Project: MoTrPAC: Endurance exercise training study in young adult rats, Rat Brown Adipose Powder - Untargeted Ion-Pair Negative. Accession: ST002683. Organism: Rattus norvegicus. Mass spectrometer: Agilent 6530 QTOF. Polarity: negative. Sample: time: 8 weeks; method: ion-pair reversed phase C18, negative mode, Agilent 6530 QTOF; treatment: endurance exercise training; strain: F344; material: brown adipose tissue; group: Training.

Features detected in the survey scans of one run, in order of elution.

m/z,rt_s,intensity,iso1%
334.977,254,2.9e3,-
207.967,254,2.9e3,-
558.960,254,2.7e3,-
525.900,254,2.7e3,-
531.980,254,2.7e3,50
580.985,254,2.6e3,-
223.020,254,2.4e3,-
510.934,254,2.4e3,-
316.979,255,7.6e3,-
232.869,255,7.2e3,-
429.949,255,6.4e3,20
447.921,255,5.6e3,-
556.970,255,5.6e3,-
434.951,255,4.4e3,-
605.911,255,3.2e3,37
598.957,255,2.9e3,37
412.934,255,2.8e3,-
528.905,255,2.6e3,-
331.981,255,2.6e3,-
631.954,255,2.4e3,-
299.006,256,1.1e4,-
267.935,256,8.1e3,24
374.993,256,7.1e3,-
368.923,256,4.0e3,-
353.963,256,3.2e3,-
532.924,256,3.0e3,-
449.916,256,3.0e3,-
573.966,256,2.6e3,-
235.979,256,2.6e3,-
373.991,256,2.5e3,-
504.934,256,2.5e3,-
124.008,257,5.3e3,-
289.883,257,3.3e3,-
349.939,257,2.8e3,-
413.983,257,2.6e3,-
366.922,257,2.4e3,-
312.001,258,2.8e3,-
394.005,258,2.4e3,-
229.998,260,6.9e3,-
282.084,260,6.5e3,-
244.963,260,3.8e3,-
247.972,260,3.7e3,-
103.920,260,3.5e3,-
287.050,261,1.1e4,-
231.956,261,7.6e3,-
303.014,261,6.6e3,15
320.987,261,4.7e3,-
200.973,261,4.0e3,-
324.997,261,3.1e3,-
458.034,261,2.9e3,-
480.946,261,2.6e3,-
415.123,261,2.6e3,-
317.980,262,8.5e3,29
436.053,262,5.1e3,-
442.069,262,3.0e3,-
146.939,262,2.4e3,-
386.987,263,3.9e3,-
295.030,265,2.5e3,-
282.941,266,4.4e3,-
335.049,267,7.7e3,-
342.984,267,4.5e3,-
300.953,267,2.6e3,-
124.013,267,2.4e3,-
504.944,267,2.4e3,-
197.032,268,9.7e3,-
364.966,269,3.6e3,-
166.012,269,3.2e3,-
325.010,269,3.1e3,-
463.012,272,3.9e3,-
341.000,272,3.5e3,-
482.982,272,2.4e3,-
398.982,273,7.1e3,-
365.135,274,6.2e3,24
413.984,274,3.5e3,-
492.944,274,2.9e3,-
449.916,274,2.8e3,-
381.009,275,6.5e3,-
574.949,275,3.2e3,-
510.936,275,2.4e3,-
474.968,276,6.6e3,-
374.993,276,6.1e3,-
611.925,276,3.0e3,-
511.952,277,5.0e3,-
390.860,277,2.8e3,-
538.998,277,2.4e3,-
476.965,278,2.7e3,-
456.996,279,4.0e3,-
556.971,280,4.1e3,-
124.007,282,3.8e3,-
486.066,282,3.8e3,-
351.133,283,8.3e3,-
442.083,283,7.5e3,36
173.102,283,6.1e3,-
394.948,283,4.8e3,42
419.029,283,4.0e3,-
501.026,283,3.7e3,-
331.091,283,3.4e3,-
577.017,283,3.0e3,57
552.975,283,2.9e3,-
586.041,283,2.4e3,-
337.025,284,1.2e4,36
340.034,284,8.6e3,24
404.064,284,8.5e3,23
422.037,284,6.2e3,-
427.118,284,5.4e3,-
173.962,284,4.9e3,-
509.121,284,4.7e3,-
445.091,284,4.4e3,38
504.039,284,4.1e3,37
360.162,284,4.0e3,-
255.105,284,3.9e3,-
346.056,284,3.8e3,-
527.093,284,3.7e3,-
280.013,284,3.6e3,-
451.113,284,3.2e3,-
480.050,284,3.1e3,-
424.033,284,3.0e3,-
436.149,284,2.8e3,-
470.975,284,2.7e3,-
591.124,284,2.6e3,-
485.034,284,2.6e3,-
454.122,284,2.6e3,-
524.086,284,2.4e3,-
585.010,284,2.4e3,-
503.009,284,2.4e3,-
500.005,285,5.0e3,-
498.021,285,4.4e3,-
372.992,285,4.3e3,-
337.928,285,4.2e3,-
328.078,285,4.0e3,-
609.099,285,3.0e3,-
419.931,285,2.7e3,-
537.002,285,2.7e3,-
303.989,285,2.7e3,-
662.026,285,2.6e3,-
580.024,286,3.2e3,-
454.997,286,2.8e3,-
562.051,286,2.5e3,-
634.976,286,2.4e3,-
379.976,287,2.9e3,-
476.957,288,3.1e3,-
496.928,289,2.4e3,-
510.935,293,2.6e3,-
587.936,294,2.5e3,-
449.917,295,3.6e3,-
611.925,295,3.0e3,-
492.944,296,3.5e3,-
199.851,296,3.3e3,-
447.922,297,8.7e3,-
429.949,297,6.2e3,-
349.939,297,2.9e3,-
234.866,299,2.8e3,-
347.946,300,8.9e3,-
412.933,300,3.6e3,-
523.906,300,3.3e3,-
236.972,301,1.0e4,17
118.925,301,6.4e3,-
975.207,301,6.3e3,41
645.089,301,5.4e3,25
289.883,301,5.2e3,30
627.017,301,3.9e3,42
603.041,301,3.7e3,-
525.900,301,3.2e3,47
307.931,301,2.7e3,-
607.905,301,2.7e3,-
370.922,301,2.6e3,-
443.895,301,2.5e3,-
392.965,302,6.8e3,24
286.060,302,6.2e3,-
232.869,302,5.5e3,-
383.114,302,4.6e3,-
410.939,302,4.5e3,-
997.188,302,4.5e3,34
400.979,302,3.3e3,-
289.991,302,2.9e3,-
494.937,302,2.7e3,-
484.905,302,2.6e3,-
225.924,302,2.6e3,-
409.961,302,2.5e3,-
660.053,303,3.4e3,-
576.939,303,3.2e3,-
657.948,303,2.9e3,-
625.882,303,2.6e3,-
325.903,303,2.4e3,-
176.988,303,2.4e3,-
368.923,305,3.7e3,-
331.981,305,3.7e3,-
211.959,305,3.2e3,-
489.908,305,2.5e3,-
593.950,305,2.5e3,-
407.906,305,2.4e3,-
529.925,306,6.4e3,-
605.909,306,3.8e3,-
531.921,307,3.6e3,-
476.962,307,3.2e3,-
483.890,307,2.6e3,-
435.965,308,5.0e3,-
480.985,308,4.6e3,-
434.951,308,4.1e3,-
431.942,308,3.0e3,-
